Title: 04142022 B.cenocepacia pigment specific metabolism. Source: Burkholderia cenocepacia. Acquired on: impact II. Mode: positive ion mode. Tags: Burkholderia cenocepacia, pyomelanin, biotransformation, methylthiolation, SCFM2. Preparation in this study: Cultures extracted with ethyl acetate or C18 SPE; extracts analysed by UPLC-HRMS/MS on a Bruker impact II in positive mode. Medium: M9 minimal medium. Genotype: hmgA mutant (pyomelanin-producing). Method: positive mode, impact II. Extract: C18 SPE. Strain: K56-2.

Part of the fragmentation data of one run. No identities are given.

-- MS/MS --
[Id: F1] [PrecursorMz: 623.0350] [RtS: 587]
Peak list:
70.065 <12>
125.992 <11>
245.113 <38>
269.938 <13>
274.935 <13>
289.944 <18>
290.927 <9>
331.953 <30>
351.962 <18>
393.971 <45>
413.977 <25>
415.973 <23>
455.988 <30>
457.981 <10>
475.995 <32>
477.988 <46>
540.005 <82>
558.015 <32>
623.031 <100>

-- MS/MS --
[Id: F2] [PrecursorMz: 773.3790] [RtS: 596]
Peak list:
83.049 <2>
175.015 <11>
231.079 <9>
275.068 <7>
331.131 <100>
332.134 <14>
333.137 <2>
387.193 <96>
388.196 <18>
773.376 <5>

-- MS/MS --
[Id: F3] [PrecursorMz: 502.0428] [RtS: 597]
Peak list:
434.032 <7>
440.013 <7>
442.025 <9>
452.042 <19>
453.037 <7>
455.032 <27>
484.030 <6>
500.047 <23>
502.041 <100>

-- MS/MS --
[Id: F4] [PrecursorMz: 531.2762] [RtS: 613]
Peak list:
119.086 <100>
120.089 <9>
133.066 <11>
135.081 <4>
529.277 <11>
531.274 <6>

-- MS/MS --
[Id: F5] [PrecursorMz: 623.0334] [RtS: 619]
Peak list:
269.938 <11>
289.941 <13>
290.929 <11>
291.938 <10>
329.958 <10>
331.952 <20>
351.959 <21>
393.970 <38>
413.976 <23>
415.974 <21>
455.988 <26>
475.994 <28>
477.990 <45>
540.007 <84>
558.016 <26>
623.030 <100>

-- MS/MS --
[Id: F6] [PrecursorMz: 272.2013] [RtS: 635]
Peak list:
69.034 <2>
159.068 <31>
160.073 <6>
168.081 <2>
172.076 <15>
173.082 <5>
184.076 <15>
185.082 <12>
186.090 <5>
270.185 <26>
272.201 <100>

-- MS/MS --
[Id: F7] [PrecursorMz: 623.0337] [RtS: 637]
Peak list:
125.991 <11>
269.938 <10>
274.933 <9>
287.948 <9>
289.943 <17>
290.929 <9>
291.938 <11>
331.954 <29>
351.960 <13>
353.956 <9>
373.964 <9>
393.971 <37>
413.977 <22>
415.973 <18>
455.989 <27>
457.985 <8>
475.994 <33>
477.991 <42>
540.008 <68>
541.005 <10>
558.017 <29>
623.031 <100>

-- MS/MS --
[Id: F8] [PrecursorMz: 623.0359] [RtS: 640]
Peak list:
125.991 <10>
269.937 <15>
289.942 <13>
290.928 <10>
311.946 <9>
329.959 <9>
331.953 <25>
333.950 <9>
351.960 <17>
373.963 <8>
393.971 <42>
395.967 <10>
413.976 <26>
415.971 <20>
455.986 <27>
457.981 <8>
475.994 <33>
477.989 <40>
540.007 <79>
541.009 <10>
558.017 <36>
623.032 <100>

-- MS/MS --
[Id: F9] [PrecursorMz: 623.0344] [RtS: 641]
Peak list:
125.992 <13>
269.937 <12>
287.946 <9>
289.944 <16>
290.928 <9>
291.939 <9>
331.954 <23>
333.948 <10>
351.959 <17>
352.944 <8>
353.956 <11>
373.964 <9>
393.971 <38>
413.976 <23>
415.971 <16>
455.987 <26>
475.993 <28>
477.990 <36>
540.006 <76>
541.010 <11>
558.016 <28>
623.031 <100>

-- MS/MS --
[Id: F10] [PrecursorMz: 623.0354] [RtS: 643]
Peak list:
125.992 <15>
269.936 <10>
274.932 <10>
289.943 <15>
290.927 <10>
291.938 <8>
311.948 <8>
329.958 <8>
331.953 <26>
351.959 <20>
393.971 <38>
395.966 <8>
413.976 <24>
415.972 <21>
455.988 <25>
457.986 <10>
475.993 <25>
477.989 <40>
540.006 <70>
541.010 <11>
558.015 <25>
623.030 <100>

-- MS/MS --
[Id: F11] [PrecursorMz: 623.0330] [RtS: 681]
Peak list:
125.991 <10>
269.936 <13>
287.947 <6>
289.943 <13>
290.927 <7>
291.938 <8>
331.954 <26>
333.949 <8>
351.960 <16>
353.956 <10>
393.970 <42>
395.966 <9>
413.978 <21>
415.971 <16>
455.988 <28>
457.984 <9>
475.993 <31>
477.991 <38>
540.007 <73>
541.009 <8>
558.017 <30>
623.031 <100>

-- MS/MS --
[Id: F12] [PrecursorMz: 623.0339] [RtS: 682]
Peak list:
125.992 <9>
269.937 <9>
287.947 <8>
289.944 <18>
290.928 <11>
291.939 <11>
331.953 <27>
333.948 <10>
351.960 <20>
353.956 <9>
393.971 <40>
395.967 <8>
413.977 <24>
415.974 <22>
455.988 <33>
457.984 <11>
475.992 <30>
477.991 <50>
540.006 <86>
541.009 <10>
558.016 <37>
623.031 <100>

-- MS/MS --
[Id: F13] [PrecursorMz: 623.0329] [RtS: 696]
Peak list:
125.992 <11>
269.937 <11>
274.934 <8>
289.943 <14>
290.929 <9>
291.940 <7>
311.946 <8>
329.959 <7>
331.954 <22>
333.948 <8>
351.960 <20>
393.971 <34>
395.964 <7>
413.976 <22>
415.972 <19>
455.987 <24>
457.984 <8>
475.992 <24>
477.991 <37>
540.006 <65>
558.017 <27>
623.031 <100>

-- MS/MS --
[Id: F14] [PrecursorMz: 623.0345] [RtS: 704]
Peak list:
125.991 <7>
269.938 <14>
287.947 <8>
289.944 <12>
290.929 <9>
291.938 <11>
292.922 <9>
311.947 <9>
331.952 <20>
351.962 <16>
353.958 <8>
393.971 <37>
413.978 <24>
415.972 <19>
455.987 <28>
457.983 <9>
475.993 <31>
477.989 <43>
540.006 <81>
558.016 <24>
623.032 <100>

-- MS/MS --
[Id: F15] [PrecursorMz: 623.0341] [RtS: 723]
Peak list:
125.991 <11>
267.941 <7>
269.938 <14>
274.933 <7>
287.947 <7>
289.945 <13>
290.927 <12>
291.939 <11>
329.959 <8>
331.952 <21>
351.959 <18>
353.958 <9>
393.971 <39>
413.978 <20>
415.971 <19>
455.986 <24>
457.984 <9>
475.995 <28>
477.989 <39>
540.006 <74>
558.016 <26>
623.032 <100>

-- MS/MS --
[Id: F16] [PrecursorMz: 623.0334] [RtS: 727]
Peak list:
125.991 <9>
269.936 <11>
274.933 <6>
287.948 <7>
289.943 <13>
290.926 <9>
311.946 <9>
329.959 <6>
331.953 <25>
351.960 <14>
353.953 <8>
373.964 <9>
393.970 <38>
413.976 <24>
415.973 <19>
455.987 <24>
457.985 <9>
475.994 <29>
477.989 <44>
540.006 <70>
558.017 <30>
623.031 <100>

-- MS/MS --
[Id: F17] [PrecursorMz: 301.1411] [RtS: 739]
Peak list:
159.069 <4>
301.141 <100>

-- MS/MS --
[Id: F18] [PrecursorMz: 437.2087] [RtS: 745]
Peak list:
149.023 <8>
167.997 <10>
177.002 <10>
186.007 <10>
195.013 <25>
204.017 <6>
204.980 <19>
217.053 <16>
222.992 <12>
235.064 <12>
241.002 <8>
251.075 <7>
253.073 <7>
261.044 <38>
270.100 <10>
279.055 <32>
279.106 <17>
297.065 <23>
298.133 <38>
299.135 <5>
307.138 <51>
437.207 <100>

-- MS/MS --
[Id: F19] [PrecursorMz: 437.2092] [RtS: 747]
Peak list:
149.023 <7>
167.996 <8>
177.003 <12>
186.007 <10>
195.013 <14>
204.018 <9>
204.980 <21>
217.053 <13>
222.991 <11>
235.063 <14>
251.077 <5>
253.074 <9>
261.043 <34>
270.101 <9>
279.055 <25>
279.106 <14>
297.066 <16>
298.132 <30>
307.138 <42>
335.117 <7>
353.127 <8>
437.207 <100>

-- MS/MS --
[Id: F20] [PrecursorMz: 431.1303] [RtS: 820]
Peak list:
116.053 <40>
130.067 <11>
147.037 <5>
172.115 <75>
173.118 <5>
176.035 <16>
180.067 <14>
206.103 <100>
207.106 <15>
208.099 <5>
224.036 <6>
226.035 <38>

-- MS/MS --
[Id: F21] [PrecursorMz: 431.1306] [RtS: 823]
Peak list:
116.053 <40>
130.067 <16>
147.037 <8>
172.115 <78>
173.119 <9>
176.035 <19>
179.059 <4>
180.067 <13>
197.037 <4>
206.103 <100>
207.105 <14>
208.099 <7>
224.039 <9>
226.035 <35>

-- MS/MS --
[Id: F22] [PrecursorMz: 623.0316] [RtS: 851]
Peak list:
125.991 <9>
269.938 <16>
289.943 <13>
290.926 <14>
291.938 <12>
331.953 <25>
351.960 <14>
393.972 <33>
413.978 <23>
415.973 <21>
455.989 <25>
475.995 <26>
477.990 <35>
540.006 <74>
558.017 <23>
623.031 <100>

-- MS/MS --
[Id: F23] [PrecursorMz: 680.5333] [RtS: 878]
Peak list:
115.087 <10>
231.142 <3>
350.258 <13>
350.760 <5>
351.302 <2>
353.266 <100>
354.271 <13>
515.396 <10>
515.897 <5>
516.396 <2>

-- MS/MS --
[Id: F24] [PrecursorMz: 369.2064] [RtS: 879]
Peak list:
72.081 <8>
86.060 <19>
113.072 <5>
114.055 <10>
131.081 <11>
360.201 <8>
369.206 <100>

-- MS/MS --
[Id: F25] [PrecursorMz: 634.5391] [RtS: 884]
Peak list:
301.141 <2>
304.260 <41>
305.264 <8>
353.265 <100>
354.269 <16>
355.271 <2>

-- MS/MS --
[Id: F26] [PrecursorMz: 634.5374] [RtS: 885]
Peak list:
302.143 <2>
304.261 <36>
305.265 <6>
353.266 <100>
354.269 <18>

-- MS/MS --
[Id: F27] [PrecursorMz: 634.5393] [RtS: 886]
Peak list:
301.141 <2>
302.143 <2>
304.261 <41>
305.265 <6>
353.266 <100>
354.270 <20>
355.273 <3>

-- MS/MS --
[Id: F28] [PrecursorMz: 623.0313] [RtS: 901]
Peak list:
115.086 <9>
125.991 <9>
269.938 <16>
289.943 <13>
329.959 <12>
331.953 <23>
333.949 <12>
351.961 <20>
393.971 <33>
413.977 <21>
415.975 <17>
455.987 <23>
475.993 <30>
477.991 <35>
540.006 <65>
558.016 <26>
623.031 <100>

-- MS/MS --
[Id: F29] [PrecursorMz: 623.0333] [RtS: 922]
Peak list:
115.088 <16>
289.943 <22>
331.954 <34>
351.959 <20>
393.970 <44>
413.978 <31>
415.972 <22>
455.987 <25>
475.994 <34>
477.990 <45>
540.006 <85>
558.019 <33>
623.032 <100>

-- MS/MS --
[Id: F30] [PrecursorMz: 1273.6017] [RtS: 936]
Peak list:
581.243 <13>
582.245 <4>
637.305 <100>
638.309 <34>
639.312 <6>
1273.602 <61>
